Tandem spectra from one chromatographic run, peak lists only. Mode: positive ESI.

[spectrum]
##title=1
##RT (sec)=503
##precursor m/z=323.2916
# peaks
111.044/7,
111.115/3,
124.011/4,
125.134/6,
137.060/3,
154.999/5,
171.182/3,
181.121/3,
194.907/3,
195.142/6,
197.234/3,
223.169/4,
233.235/4,
237.184/7,
251.199/5,
262.196/3,
263.232/3,
277.197/3,
279.241/6,
280.201/3,
284.187/3,
285.287/3,
291.212/3,
307.254/5,
307.303/3,
311.972/3,
321.234/7,
323.292/100

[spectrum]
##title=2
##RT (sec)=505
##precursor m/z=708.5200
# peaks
115.914/6,
121.059/5,
186.098/5,
235.126/9,
236.127/5,
261.018/5,
261.105/5,
261.218/5,
303.208/7,
315.229/8,
319.199/5,
355.227/22,
357.220/8,
365.264/15,
366.273/5,
372.132/5,
374.238/7,
375.281/5,
376.282/100,
377.284/29,
378.288/9,
381.299/9,
417.182/6,
428.296/6,
567.323/6,
672.302/6,
705.446/7,
706.450/6

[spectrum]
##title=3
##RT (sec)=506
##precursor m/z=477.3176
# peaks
160.025/9,
229.096/12,
235.136/9,
263.174/9,
281.713/10,
331.272/9,
341.289/11,
375.272/9,
376.256/12,
377.272/17,
381.171/11,
385.313/10,
391.262/11,
401.223/9,
409.264/10,
416.264/9,
419.294/11,
421.801/11,
431.281/13,
435.282/16,
436.807/10,
437.300/10,
439.168/12,
443.366/11,
453.299/10,
458.292/10,
475.305/25,
477.318/100

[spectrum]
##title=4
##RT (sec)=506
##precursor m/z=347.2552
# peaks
97.067/10,
109.098/11,
139.036/9,
159.094/9,
177.129/8,
181.109/12,
189.165/9,
215.144/12,
239.237/8,
247.083/8,
291.226/8,
299.168/10,
307.018/10,
314.188/8,
314.237/9,
318.251/11,
321.087/9,
327.236/9,
328.263/8,
328.290/11,
328.779/15,
329.292/11,
333.662/9,
336.763/9,
344.750/11,
345.236/9,
345.275/9,
347.256/100

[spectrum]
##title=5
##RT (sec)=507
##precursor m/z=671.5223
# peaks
133.102/6,
181.068/5,
228.202/6,
245.097/6,
279.226/5,
296.124/6,
297.012/5,
321.180/5,
325.198/6,
337.150/5,
339.285/22,
340.287/8,
344.093/5,
354.278/30,
355.228/100,
355.277/15,
356.231/42,
356.277/8,
357.220/8,
376.283/7,
401.147/5,
419.323/6,
502.346/6,
515.311/5,
581.322/6,
614.200/5,
646.868/5,
669.307/7

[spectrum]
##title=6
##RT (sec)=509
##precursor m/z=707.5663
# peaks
181.087/4,
203.114/4,
219.103/5,
219.749/4,
235.133/4,
236.239/6,
286.204/4,
311.252/4,
330.130/4,
341.138/4,
353.264/7,
354.275/22,
355.230/12,
355.278/5,
358.031/4,
362.197/6,
373.175/4,
374.251/4,
376.281/100,
377.252/6,
377.286/29,
378.292/6,
381.296/5,
392.902/4,
475.285/4,
612.405/4,
633.347/4,
705.471/8

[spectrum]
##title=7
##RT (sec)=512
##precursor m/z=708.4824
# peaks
210.140/7,
235.136/7,
264.201/7,
288.930/6,
315.108/8,
335.110/6,
354.223/8,
354.272/21,
354.354/7,
355.226/100,
355.279/11,
356.230/28,
357.224/6,
374.990/9,
376.085/7,
376.244/67,
376.280/29,
377.246/7,
377.288/11,
383.299/7,
390.203/7,
407.297/6,
518.260/7,
576.408/8,
611.277/7,
705.470/25,
706.153/6,
706.472/7

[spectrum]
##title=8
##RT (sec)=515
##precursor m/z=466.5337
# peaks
98.974/8,
133.028/9,
135.121/9,
139.043/9,
141.019/9,
153.057/8,
154.078/11,
157.032/9,
160.085/9,
160.118/11,
169.121/9,
194.124/11,
275.193/8,
285.144/9,
295.223/10,
321.190/9,
337.146/9,
372.266/10,
402.271/9,
415.800/9,
422.245/9,
425.158/10,
442.155/11,
449.345/9,
463.305/14,
464.312/9,
464.348/9,
466.534/100

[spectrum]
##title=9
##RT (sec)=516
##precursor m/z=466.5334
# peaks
122.095/8,
151.035/9,
164.918/9,
175.040/8,
176.116/11,
202.910/8,
209.091/8,
216.056/8,
242.283/12,
243.291/8,
275.154/8,
299.128/10,
304.231/8,
315.685/9,
323.667/9,
351.277/9,
352.704/8,
358.868/11,
374.652/12,
394.197/8,
422.369/11,
423.253/8,
425.319/9,
432.276/8,
444.792/13,
445.313/8,
454.291/9,
466.533/100

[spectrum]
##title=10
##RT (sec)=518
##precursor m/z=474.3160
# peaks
132.098/24,
161.104/21,
205.084/31,
243.732/21,
327.218/21,
331.264/26,
339.240/21,
341.238/21,
345.202/67,
360.885/21,
376.241/30,
391.248/41,
403.275/28,
424.290/23,
428.309/25,
431.265/39,
434.306/31,
435.223/24,
435.320/21,
437.306/100,
452.799/21,
456.317/21,
466.011/22,
471.242/21,
471.347/55,
471.376/73,
472.365/51,
474.319/21

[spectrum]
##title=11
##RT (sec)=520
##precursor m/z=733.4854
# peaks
145.099/10,
186.046/11,
221.088/10,
263.146/10,
285.114/11,
292.985/12,
293.135/12,
331.156/16,
331.194/12,
332.191/10,
337.307/15,
367.234/10,
373.109/10,
376.245/100,
377.249/45,
381.249/25,
392.283/11,
418.282/10,
421.313/29,
492.249/10,
639.227/11,
687.440/33,
702.473/10,
702.515/11,
730.452/12,
731.414/19,
731.482/12,
733.482/56

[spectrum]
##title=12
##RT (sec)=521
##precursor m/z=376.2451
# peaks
84.055/3,
121.103/4,
143.084/4,
185.089/3,
185.135/4,
207.913/4,
211.062/3,
211.111/4,
226.956/4,
237.146/3,
240.060/3,
244.139/3,
252.231/4,
253.086/5,
267.169/4,
280.075/3,
296.201/6,
301.210/5,
312.771/4,
313.208/16,
322.315/4,
331.216/6,
333.193/4,
337.265/4,
337.312/6,
338.255/3,
374.248/3,
376.246/100

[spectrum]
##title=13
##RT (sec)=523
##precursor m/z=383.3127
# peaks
157.107/2,
181.095/2,
181.159/3,
182.157/3,
187.146/2,
191.175/2,
195.120/4,
199.168/3,
257.231/2,
295.194/11,
296.195/4,
304.154/2,
305.217/2,
313.206/10,
314.210/4,
331.214/8,
332.218/3,
333.218/2,
347.204/2,
360.244/3,
363.301/4,
364.303/2,
365.312/3,
380.290/4,
380.716/2,
381.239/5,
381.297/33,
383.312/100

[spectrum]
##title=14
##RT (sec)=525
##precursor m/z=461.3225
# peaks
110.064/3,
157.068/4,
180.996/3,
193.130/3,
194.136/3,
199.160/4,
213.143/3,
215.095/3,
217.084/4,
222.139/4,
224.161/3,
250.893/3,
257.145/3,
259.173/3,
359.287/3,
373.213/3,
419.293/28,
420.295/9,
421.306/47,
422.308/9,
423.257/3,
423.311/3,
437.300/11,
439.317/12,
440.323/6,
442.190/4,
459.310/9,
461.323/100

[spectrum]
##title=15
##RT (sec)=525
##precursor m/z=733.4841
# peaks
178.098/7,
208.100/12,
246.116/9,
247.129/8,
275.125/10,
301.207/7,
323.198/6,
339.256/10,
343.227/7,
376.244/25,
379.281/60,
380.286/21,
381.292/13,
385.274/7,
405.272/7,
421.302/7,
433.237/6,
451.284/8,
472.232/7,
515.266/13,
599.393/6,
687.448/12,
688.461/6,
715.478/8,
730.440/7,
731.401/8,
731.476/24,
733.484/100

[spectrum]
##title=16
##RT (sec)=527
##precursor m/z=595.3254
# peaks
270.175/3,
295.194/7,
301.213/4,
313.206/11,
314.206/4,
331.213/8,
347.205/3,
421.235/11,
422.240/3,
435.246/3,
465.232/4,
477.268/4,
479.244/7,
493.258/3,
494.268/3,
508.280/4,
522.301/20,
523.303/7,
524.300/3,
551.433/7,
552.430/4,
566.291/4,
567.298/15,
568.383/3,
569.445/6,
570.452/3,
593.406/5,
595.328/100

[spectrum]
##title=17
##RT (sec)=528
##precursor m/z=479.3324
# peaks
95.097/10,
97.066/11,
97.102/12,
141.050/10,
145.094/11,
151.043/10,
153.121/10,
179.031/10,
179.067/50,
180.079/11,
190.168/11,
199.022/11,
208.060/11,
249.146/10,
251.169/10,
332.754/10,
341.329/10,
376.284/11,
387.205/14,
431.277/13,
437.303/23,
439.322/67,
440.321/14,
459.365/13,
461.369/10,
476.304/13,
477.318/89,
479.332/100

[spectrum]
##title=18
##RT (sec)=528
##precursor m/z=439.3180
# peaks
109.064/10,
137.104/9,
141.956/16,
142.959/8,
147.113/9,
164.145/11,
183.050/11,
195.131/12,
205.096/8,
207.136/10,
213.160/8,
261.189/8,
267.173/8,
284.284/9,
291.266/10,
311.115/9,
313.187/9,
313.222/9,
358.669/9,
370.257/9,
379.297/16,
397.252/8,
405.352/9,
419.294/9,
421.359/8,
423.308/11,
436.323/8,
439.317/100

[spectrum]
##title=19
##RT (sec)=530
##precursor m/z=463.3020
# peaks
115.963/5,
134.057/5,
151.031/5,
204.119/6,
213.138/6,
219.112/5,
231.215/6,
239.096/6,
280.194/5,
313.193/7,
322.318/5,
331.217/5,
345.308/5,
352.300/5,
375.252/9,
379.304/6,
397.321/5,
420.301/6,
421.256/5,
421.313/7,
422.314/5,
425.304/5,
443.314/6,
445.338/5,
455.157/6,
460.352/5,
461.326/54,
463.300/100

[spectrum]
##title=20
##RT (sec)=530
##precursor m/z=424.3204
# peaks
95.085/8,
121.070/10,
123.075/8,
141.071/10,
147.118/9,
150.861/8,
160.126/8,
187.147/9,
224.125/8,
249.190/9,
294.232/10,
295.193/47,
295.241/9,
296.198/11,
299.679/9,
303.148/10,
303.224/11,
313.206/46,
331.214/23,
333.218/11,
347.267/8,
357.060/8,
359.210/13,
363.278/9,
375.296/9,
404.326/8,
421.295/9,
424.319/100

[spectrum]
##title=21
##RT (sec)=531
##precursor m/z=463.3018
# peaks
78.110/9,
139.076/10,
162.065/12,
163.073/10,
185.120/10,
201.918/10,
207.142/9,
210.117/12,
242.285/10,
243.281/9,
274.144/11,
276.224/10,
276.714/9,
313.211/11,
313.257/11,
322.758/11,
334.207/13,
334.243/10,
335.207/15,
339.218/9,
350.215/11,
351.282/9,
352.760/10,
369.235/9,
420.287/22,
421.304/14,
461.319/100,
463.301/80

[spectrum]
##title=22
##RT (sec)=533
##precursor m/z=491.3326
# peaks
109.066/27,
121.030/19,
161.016/24,
165.092/21,
170.995/20,
216.920/19,
233.187/19,
256.185/21,
261.144/18,
325.140/20,
330.209/18,
339.398/20,
361.247/18,
362.342/23,
364.227/24,
391.269/21,
423.244/21,
433.319/20,
435.294/20,
435.331/25,
445.321/21,
446.775/23,
461.300/23,
471.345/20,
473.400/20,
474.323/21,
489.354/69,
491.337/100

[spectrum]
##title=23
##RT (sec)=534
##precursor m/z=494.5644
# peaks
155.103/4,
166.086/4,
175.804/5,
197.089/4,
203.193/5,
239.053/4,
241.162/5,
242.295/4,
243.290/4,
244.148/5,
325.230/4,
326.196/5,
337.217/4,
343.214/4,
357.248/4,
364.755/4,
365.253/4,
413.288/4,
424.332/5,
448.291/4,
449.282/6,
453.286/4,
461.317/4,
478.884/4,
479.303/4,
491.365/5,
492.711/4,
494.564/100

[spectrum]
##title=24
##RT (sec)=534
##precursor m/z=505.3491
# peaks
149.101/5,
150.051/5,
151.028/10,
163.047/8,
174.041/7,
184.891/8,
203.074/6,
207.113/6,
245.200/7,
317.214/6,
335.208/5,
377.221/5,
386.247/6,
414.328/7,
437.196/11,
441.313/6,
456.316/6,
463.102/7,
466.391/6,
472.365/5,
488.321/6,
488.352/6,
489.351/5,
502.347/6,
503.374/21,
503.494/6,
503.822/6,
505.349/100

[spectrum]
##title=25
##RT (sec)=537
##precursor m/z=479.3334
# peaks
137.135/13,
151.036/27,
167.070/11,
179.069/15,
197.120/8,
237.071/44,
238.071/12,
238.108/13,
239.102/9,
348.328/12,
350.338/9,
364.253/8,
368.259/9,
369.201/9,
379.281/16,
380.286/9,
402.299/10,
437.300/58,
438.304/17,
439.321/35,
445.317/9,
445.363/10,
446.329/10,
455.312/17,
463.369/15,
476.309/13,
477.317/40,
479.333/100

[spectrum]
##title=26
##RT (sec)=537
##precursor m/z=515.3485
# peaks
116.942/12,
131.050/10,
133.063/11,
134.093/12,
155.062/10,
177.120/11,
181.001/11,
231.085/11,
239.233/33,
240.241/11,
257.245/19,
258.260/11,
296.192/10,
331.172/12,
343.229/10,
348.990/12,
387.219/10,
393.312/12,
403.214/10,
413.244/21,
414.246/13,
415.244/10,
419.277/10,
425.228/10,
425.754/10,
472.309/11,
513.352/15,
515.346/100

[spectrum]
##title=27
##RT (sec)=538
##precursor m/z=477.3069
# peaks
95.089/29,
98.035/25,
145.102/26,
166.060/25,
179.106/20,
237.073/24,
264.163/21,
281.209/29,
326.801/23,
337.270/34,
338.276/37,
341.771/22,
379.282/100,
380.277/30,
399.801/21,
402.304/23,
407.353/21,
413.121/22,
413.223/21,
437.299/76,
438.405/21,
439.301/37,
443.291/26,
457.346/27,
463.372/44,
475.302/45,
475.335/26,
477.314/53

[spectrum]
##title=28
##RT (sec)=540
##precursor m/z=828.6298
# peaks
130.084/3,
186.158/3,
201.135/3,
203.094/3,
239.875/4,
243.129/3,
279.198/5,
288.931/3,
365.235/3,
375.249/5,
389.120/3,
390.297/100,
391.303/25,
392.314/4,
393.309/3,
443.313/8,
444.314/5,
450.051/3,
452.270/3,
460.301/4,
461.324/68,
462.327/18,
463.329/4,
564.318/3,
586.276/3,
719.498/3,
742.459/3,
828.622/4

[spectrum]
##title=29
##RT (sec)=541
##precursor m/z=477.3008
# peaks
101.059/28,
137.060/28,
141.050/26,
151.038/29,
183.094/32,
193.994/27,
205.139/33,
209.109/25,
237.072/46,
263.232/26,
325.173/27,
338.282/32,
353.284/29,
379.280/100,
393.293/28,
401.773/26,
402.292/25,
403.315/30,
415.320/25,
423.286/28,
435.368/25,
437.300/55,
437.338/27,
455.310/34,
461.412/32,
463.374/29,
463.450/27,
475.317/42

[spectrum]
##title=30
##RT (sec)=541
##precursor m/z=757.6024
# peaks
133.107/9,
161.036/10,
162.964/8,
163.109/9,
242.822/10,
246.124/9,
249.106/8,
251.107/8,
274.198/9,
331.207/12,
343.112/9,
367.208/8,
390.298/100,
391.301/31,
393.303/10,
394.190/10,
402.284/12,
407.165/9,
436.287/10,
515.136/10,
521.307/9,
541.410/9,
623.857/10,
684.183/11,
687.427/9,
700.507/9,
755.467/13,
755.505/11

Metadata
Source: Cyanobacteria
MS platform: maXis
Preparation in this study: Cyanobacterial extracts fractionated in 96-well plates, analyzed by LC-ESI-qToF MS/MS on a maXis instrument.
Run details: method: LC-ESI-qToF MS/MS, maXis
Study: Cyanobacteria
